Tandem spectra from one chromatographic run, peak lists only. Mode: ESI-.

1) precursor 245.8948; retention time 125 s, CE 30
61.9871 100
199.9012 39
245.8948 45

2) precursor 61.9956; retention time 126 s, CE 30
61.9870 100

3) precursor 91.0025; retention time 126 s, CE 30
85.5187 100

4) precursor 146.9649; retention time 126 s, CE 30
61.9871 100

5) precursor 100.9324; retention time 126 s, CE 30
51.1222 3
100.9324 100

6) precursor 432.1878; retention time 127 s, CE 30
61.9870 100

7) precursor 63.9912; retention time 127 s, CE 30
63.9913 100

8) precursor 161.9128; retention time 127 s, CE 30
61.9870 36
115.9196 100
161.9128 32

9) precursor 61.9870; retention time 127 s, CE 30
61.9870 100

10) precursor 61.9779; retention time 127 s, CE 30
61.9870 100

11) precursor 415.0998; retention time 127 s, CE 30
61.9870 100

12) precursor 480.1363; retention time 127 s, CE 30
61.9870 100

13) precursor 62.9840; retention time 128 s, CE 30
62.9841 100
62.9910 31

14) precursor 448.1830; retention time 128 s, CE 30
61.9870 100

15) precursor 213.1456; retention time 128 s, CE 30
63.9612 21
64.9690 100
120.8980 26
131.8630 13
147.0999 24
149.1153 90
150.9211 16
184.9017 33

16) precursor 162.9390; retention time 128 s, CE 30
61.9870 100
116.9198 15

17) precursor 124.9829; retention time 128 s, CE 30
61.9871 100
69.5627 66

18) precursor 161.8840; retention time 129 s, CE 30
61.9870 31
115.9196 100
161.8837 15

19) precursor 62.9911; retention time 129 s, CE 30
62.9841 100
62.9909 29

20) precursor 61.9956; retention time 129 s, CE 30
61.9870 100

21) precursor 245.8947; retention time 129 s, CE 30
61.9870 100
199.9012 39
245.8949 38

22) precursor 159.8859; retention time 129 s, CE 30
61.9870 100
113.9250 13
159.8860 52

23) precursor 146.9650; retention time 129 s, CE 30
59.0125 5
61.9870 100
87.0078 4

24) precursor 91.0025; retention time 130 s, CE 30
56.6900 78
58.8248 100
73.2256 84

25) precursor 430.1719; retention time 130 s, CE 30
61.9870 100

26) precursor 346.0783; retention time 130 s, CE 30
61.9871 100
213.5259 5

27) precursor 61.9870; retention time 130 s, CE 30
61.9870 100

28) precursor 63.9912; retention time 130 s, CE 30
63.9913 100

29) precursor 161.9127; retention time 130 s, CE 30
61.9870 26
115.9196 100
161.9128 29

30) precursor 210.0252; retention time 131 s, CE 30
61.9871 100

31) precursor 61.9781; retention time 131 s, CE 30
61.9870 100

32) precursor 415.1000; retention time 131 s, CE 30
61.9870 100

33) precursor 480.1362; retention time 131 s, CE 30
61.9870 100

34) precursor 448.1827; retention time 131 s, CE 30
61.9870 100

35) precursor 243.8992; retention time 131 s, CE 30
61.9870 100
197.9061 45
243.8994 47

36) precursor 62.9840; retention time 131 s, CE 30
62.9841 100
62.9910 30

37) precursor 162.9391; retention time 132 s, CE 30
61.9870 100
116.9197 14

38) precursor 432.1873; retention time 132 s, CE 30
61.9871 100

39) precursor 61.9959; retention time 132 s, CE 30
61.9870 100

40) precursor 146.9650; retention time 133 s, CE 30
61.9871 100
87.0075 7

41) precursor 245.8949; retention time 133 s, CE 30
61.9871 100
199.9014 41
245.8949 41

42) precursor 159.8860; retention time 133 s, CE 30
61.9870 100
113.9252 11
159.8860 46

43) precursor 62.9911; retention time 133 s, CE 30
62.9841 100
62.9909 30

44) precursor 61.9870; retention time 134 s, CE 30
61.9870 100

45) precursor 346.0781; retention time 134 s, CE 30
61.9870 100

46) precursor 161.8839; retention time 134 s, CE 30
61.9871 46
115.9196 100
161.8838 23

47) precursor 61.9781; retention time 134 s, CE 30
61.9870 100

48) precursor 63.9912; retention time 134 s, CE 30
63.9913 100

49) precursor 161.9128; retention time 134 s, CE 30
61.9870 44
115.9196 100
161.9128 29

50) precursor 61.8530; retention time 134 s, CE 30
61.9870 100

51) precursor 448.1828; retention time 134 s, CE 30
61.9870 100

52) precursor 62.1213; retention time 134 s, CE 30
61.9870 100

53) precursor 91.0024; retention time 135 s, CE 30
50.6325 87
58.1466 94
80.5963 100

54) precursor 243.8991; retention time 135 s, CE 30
61.9870 100
197.9060 42
243.8994 39

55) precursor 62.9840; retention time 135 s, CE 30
62.9841 100
62.9910 30

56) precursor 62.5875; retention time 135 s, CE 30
61.9869 100
62.9839 3
62.9910 1

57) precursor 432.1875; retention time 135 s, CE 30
61.9870 100

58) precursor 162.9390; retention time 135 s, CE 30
61.9870 100
116.9197 18

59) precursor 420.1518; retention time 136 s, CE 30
61.9870 100

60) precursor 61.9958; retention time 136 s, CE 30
61.9870 100

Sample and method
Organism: Arabidopsis thaliana
Mass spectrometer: Thermo Q Exactive HF hybrid Orbitrap
Material: plant tissue
Method: HILIC amide, negative mode
Title: Arabidopsis Nit1 knockout metabolomics
Repository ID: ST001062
